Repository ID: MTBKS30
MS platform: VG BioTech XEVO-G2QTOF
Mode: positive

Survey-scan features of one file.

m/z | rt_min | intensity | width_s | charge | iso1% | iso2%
319.082 | 3.56 | 2.5e2 | 3 | - | - | -
189.125 | 3.56 | 1.9e2 | 6 | - | - | -
183.104 | 3.56 | 1.7e2 | 4 | - | - | -
179.035 | 3.56 | 1.6e2 | 6 | - | - | -
133.101 | 3.56 | 1.1e2 | 5 | - | - | -
355.112 | 3.57 | 2.9e2 | 2 | - | - | -
181.049 | 3.57 | 2.6e2 | 3 | - | - | -
148.060 | 3.57 | 2.0e2 | 3 | - | - | -
141.093 | 3.57 | 1.1e2 | 9 | - | - | -
627.159 | 3.57 | 3.0e2 | 2 | 1 | 28 | -
173.132 | 3.57 | 2.4e2 | 3 | - | - | -
169.979 | 3.57 | 1.8e2 | 3 | - | - | -
211.133 | 3.57 | 1.6e2 | 6 | - | - | -
169.084 | 3.57 | 1.2e2 | 3 | - | - | -
338.099 | 3.58 | 2.5e2 | 2 | - | - | -
345.129 | 3.58 | 2.0e2 | 2 | - | - | -
141.954 | 3.58 | 1.5e2 | 5 | - | - | -
563.189 | 3.58 | 2.2e2 | 2 | 1 | 30 | -
465.092 | 3.58 | 1.6e2 | 3 | - | - | -
401.152 | 3.59 | 3.1e2 | 4 | - | - | -
154.990 | 3.59 | 1.9e2 | 5 | - | - | -
149.930 | 3.59 | 1.6e2 | 2 | - | - | -
205.084 | 3.59 | 2.8e2 | 4 | - | - | -
167.104 | 3.59 | 1.7e2 | 5 | - | - | -
165.089 | 3.59 | 1.7e2 | 3 | - | - | -
265.103 | 3.59 | 1.2e2 | 5 | - | - | -
147.931 | 3.59 | 1.1e2 | 3 | - | - | -
504.190 | 3.60 | 1.2e2 | 3 | - | - | -
154.994 | 3.60 | 1.1e2 | 4 | - | - | -
112.015 | 3.60 | 1.1e2 | 8 | - | - | -
401.159 | 3.63 | 3.7e2 | 5 | - | - | -
110.019 | 3.63 | 3.6e2 | 8 | - | - | -
571.188 | 3.63 | 1.7e2 | 4 | - | - | -
89.506 | 3.63 | 1.5e2 | 4 | - | - | -
169.121 | 3.63 | 1.2e2 | 4 | - | - | -
130.966 | 3.63 | 3.1e2 | 7 | - | - | -
113.962 | 3.63 | 1.6e2 | 4 | - | - | -
169.976 | 3.64 | 2.7e2 | 5 | - | - | -
186.956 | 3.64 | 2.4e2 | 9 | - | - | -
443.302 | 3.66 | 1.9e2 | 3 | - | - | -
308.091 | 3.66 | 1.4e2 | 3 | - | - | -
225.150 | 3.68 | 2.5e2 | 4 | - | - | -
202.954 | 3.68 | 1.5e2 | 4 | - | - | -
183.137 | 3.68 | 1.4e2 | 6 | - | - | -
455.129 | 3.69 | 1.8e2 | 5 | - | - | -
149.930 | 3.69 | 1.2e2 | 4 | - | - | -
355.105 | 3.69 | 2.7e2 | 6 | - | - | -
169.978 | 3.69 | 2.0e2 | 3 | - | - | -
459.203 | 3.69 | 1.9e2 | 3 | - | - | -
211.131 | 3.69 | 1.7e2 | 4 | - | - | -
242.176 | 3.71 | 2.6e2 | 3 | - | - | -
465.105 | 3.71 | 1.3e2 | 6 | - | - | -
549.166 | 3.72 | 2.7e2 | 3 | - | - | -
308.087 | 3.72 | 1.9e2 | 4 | - | - | -
934.217 | 3.72 | 1.7e2 | 2 | - | - | -
534.684 | 3.72 | 1.3e2 | 4 | - | - | -
903.231 | 3.72 | 1.1e2 | 6 | - | - | -
147.929 | 3.72 | 1.1e2 | 8 | - | - | -
526.617 | 3.73 | 2.9e2 | 1 | - | - | -
373.070 | 3.73 | 2.6e2 | 4 | - | - | -
181.124 | 3.73 | 1.5e2 | 6 | - | - | -
563.186 | 3.73 | 1.2e2 | 9 | - | - | -
920.275 | 3.73 | 1.2e2 | 5 | - | - | -
393.073 | 3.73 | 3.1e2 | 2 | - | - | -
128.950 | 3.73 | 2.6e2 | 16 | - | - | -
182.984 | 3.73 | 1.6e2 | 4 | - | - | -
528.122 | 3.73 | 1.4e2 | 3 | 2 | 70 | -
158.002 | 3.74 | 1.2e2 | 7 | - | - | -
188.960 | 3.74 | 1.2e2 | 8 | - | - | -
164.041 | 3.77 | 1.9e2 | 5 | - | - | -
171.146 | 3.77 | 1.7e2 | 4 | - | - | -
235.175 | 3.77 | 1.5e2 | 5 | - | - | -
549.171 | 3.77 | 1.2e2 | 7 | - | - | -
918.233 | 3.78 | 3.6e2 | 3 | - | - | -
137.097 | 3.80 | 3.9e2 | 4 | - | - | -
934.290 | 3.80 | 1.9e2 | 2 | - | - | -
519.211 | 3.80 | 1.1e2 | 4 | - | - | -
932.232 | 3.81 | 2.2e2 | 3 | - | - | -
186.956 | 3.81 | 2.6e2 | 7 | - | - | -
183.101 | 3.81 | 1.6e2 | 6 | - | - | -
171.141 | 3.81 | 1.5e2 | 4 | - | - | -
102.032 | 3.81 | 1.3e2 | 3 | - | - | -
153.124 | 3.81 | 1.2e2 | 16 | - | - | -
355.102 | 3.82 | 2.1e2 | 5 | - | - | -
325.069 | 3.82 | 1.9e2 | 6 | - | - | -
130.052 | 3.82 | 1.4e2 | 3 | - | - | -
622.262 | 3.83 | 2.3e2 | 5 | - | - | -
209.149 | 3.83 | 1.6e2 | 2 | - | - | -
171.991 | 3.83 | 1.5e2 | 2 | - | - | -
517.143 | 3.84 | 3.4e2 | 2 | - | - | -
209.154 | 3.84 | 2.7e2 | 3 | - | - | -
622.282 | 3.84 | 2.0e2 | 3 | - | - | -
129.091 | 3.84 | 1.5e2 | 2 | - | - | -
182.990 | 3.85 | 1.1e2 | 5 | - | - | -
650.242 | 3.85 | 3.8e2 | 1 | - | - | -
130.966 | 3.85 | 3.5e2 | 9 | - | - | -
325.075 | 3.85 | 3.4e2 | 8 | - | - | -
484.128 | 3.85 | 1.9e2 | 3 | - | - | -
533.217 | 3.85 | 1.7e2 | 2 | - | - | -
404.187 | 3.85 | 1.4e2 | 4 | - | - | -
154.989 | 3.85 | 1.2e2 | 1 | - | - | -
446.181 | 3.86 | 4.0e2 | 3 | - | - | -
649.203 | 3.86 | 3.1e2 | 2 | - | - | -
324.187 | 3.86 | 1.6e2 | 2 | - | - | -
387.205 | 3.87 | 2.8e2 | 1 | - | - | -
365.133 | 3.87 | 2.3e2 | 3 | - | - | -
189.124 | 3.87 | 2.1e2 | 3 | - | - | -
128.955 | 3.87 | 1.4e2 | 4 | - | - | -
282.217 | 3.88 | 3.0e2 | 4 | - | - | -
111.017 | 3.88 | 2.6e2 | 8 | - | - | -
171.994 | 3.88 | 1.6e2 | 6 | - | - | -
369.124 | 3.88 | 1.5e2 | 4 | - | - | -
573.293 | 3.88 | 1.1e2 | 3 | - | - | -
355.097 | 3.88 | 1.9e2 | 4 | - | - | -
184.985 | 3.88 | 1.7e2 | 5 | - | - | -
285.116 | 3.88 | 1.3e2 | 1 | - | - | -
179.107 | 3.88 | 1.2e2 | 5 | - | - | -
139.111 | 3.88 | 1.6e2 | 4 | - | - | -
113.963 | 3.88 | 1.5e2 | 14 | - | - | -
916.252 | 3.89 | 3.8e2 | 3 | - | - | -
189.129 | 3.89 | 1.7e2 | 5 | - | - | -
155.105 | 3.89 | 1.3e2 | 12 | - | - | -
153.010 | 3.89 | 1.2e2 | 5 | - | - | -
151.111 | 3.89 | 1.2e2 | 7 | - | - | -
467.111 | 3.92 | 1.2e2 | 5 | - | - | -
514.143 | 3.94 | 3.5e2 | 5 | - | - | -
137.098 | 3.94 | 2.8e2 | 3 | - | - | -
281.193 | 3.94 | 2.7e2 | 3 | - | - | -
141.090 | 3.94 | 1.5e2 | 7 | - | - | -
533.263 | 3.94 | 1.5e2 | 4 | - | - | -
163.133 | 3.95 | 3.9e2 | 4 | 1 | 19 | -
195.993 | 3.95 | 1.2e2 | 5 | - | - | -
192.141 | 3.96 | 1.3e2 | 6 | - | - | -
186.956 | 3.96 | 2.4e2 | 5 | - | - | -
154.990 | 3.96 | 1.5e2 | 12 | - | - | -
181.120 | 3.96 | 1.4e2 | 2 | - | - | -
342.210 | 3.96 | 1.3e2 | 3 | - | - | -
632.231 | 3.97 | 1.4e2 | 8 | - | - | -
163.130 | 3.97 | 1.9e2 | 2 | - | - | -
158.002 | 3.97 | 1.8e2 | 13 | - | - | -
419.160 | 3.97 | 1.4e2 | 3 | - | - | -
549.248 | 3.97 | 1.2e2 | 2 | - | - | -
206.081 | 3.98 | 2.7e2 | 2 | - | - | -
387.200 | 3.98 | 1.9e2 | 2 | - | - | -
330.138 | 3.98 | 1.2e2 | 2 | - | - | -
348.202 | 3.98 | 1.2e2 | 3 | - | - | -
251.170 | 3.98 | 2.3e2 | 3 | - | - | -
477.205 | 3.98 | 1.6e2 | 2 | - | - | -
182.983 | 3.98 | 1.5e2 | 2 | - | - | -
141.090 | 3.98 | 1.3e2 | 3 | - | - | -
128.949 | 3.99 | 2.6e2 | 2 | - | - | -
341.066 | 3.99 | 1.8e2 | 3 | - | - | -
836.287 | 4.00 | 4.0e2 | 4 | - | - | -
171.992 | 4.00 | 2.2e2 | 3 | - | - | -
181.125 | 4.00 | 1.9e2 | 4 | - | - | -
89.505 | 4.00 | 1.2e2 | 7 | - | - | -
183.100 | 4.01 | 1.8e2 | 3 | - | - | -
199.985 | 4.01 | 1.5e2 | 5 | - | - | -
219.096 | 4.01 | 2.6e2 | 2 | - | - | -
139.112 | 4.01 | 1.2e2 | 4 | - | - | -
219.100 | 4.01 | 3.8e2 | 5 | - | - | -
582.156 | 4.01 | 3.4e2 | 3 | - | - | -
355.103 | 4.01 | 2.3e2 | 7 | - | - | -
159.962 | 4.01 | 1.2e2 | 3 | - | - | -
506.200 | 4.02 | 2.8e2 | 1 | - | - | -
836.276 | 4.02 | 1.8e2 | 4 | 1 | 74 | -
572.245 | 4.02 | 1.5e2 | 4 | - | - | -
184.988 | 4.02 | 1.4e2 | 2 | - | - | -
857.342 | 4.03 | 2.5e2 | 1 | - | - | -
130.970 | 4.03 | 2.3e2 | 4 | - | - | -
446.182 | 4.03 | 1.8e2 | 4 | - | - | -
130.965 | 4.03 | 2.6e2 | 6 | - | - | -
181.120 | 4.03 | 1.7e2 | 6 | - | - | -
149.930 | 4.04 | 1.4e2 | 5 | - | - | -
177.051 | 4.04 | 1.2e2 | 8 | - | - | -
129.128 | 4.04 | 1.2e2 | 2 | - | - | -
235.169 | 4.04 | 1.2e2 | 4 | - | - | -
264.551 | 4.07 | 1.7e2 | 5 | - | - | -
779.249 | 4.07 | 1.5e2 | 5 | - | - | -
302.042 | 4.08 | 3.9e2 | 6 | - | - | -
476.192 | 4.08 | 3.8e2 | 3 | - | - | -
130.049 | 4.08 | 1.3e2 | 6 | - | - | -
171.145 | 4.08 | 1.2e2 | 5 | - | - | -
518.005 | 4.09 | 1.6e2 | 3 | - | - | -
191.144 | 4.11 | 3.4e2 | 8 | - | - | -
452.134 | 4.11 | 1.6e2 | 5 | - | - | -
371.210 | 4.11 | 1.5e2 | 5 | - | - | -
899.223 | 4.12 | 3.1e2 | 3 | - | - | -
308.086 | 4.12 | 1.1e2 | 8 | - | - | -
285.037 | 4.13 | 2.1e2 | 4 | - | - | -
625.160 | 4.14 | 2.0e2 | 2 | - | - | -
643.166 | 4.15 | 1.3e2 | 4 | - | - | -
221.152 | 4.16 | 2.3e2 | 5 | - | - | -
225.149 | 4.16 | 2.0e2 | 2 | - | - | -
181.124 | 4.16 | 2.0e2 | 5 | - | - | -
821.313 | 4.16 | 2.0e2 | 5 | - | - | -
182.986 | 4.16 | 1.7e2 | 10 | - | - | -
184.980 | 4.16 | 1.1e2 | 4 | - | - | -
549.158 | 4.17 | 2.7e2 | 4 | - | - | -
821.283 | 4.17 | 2.5e2 | 4 | - | - | -
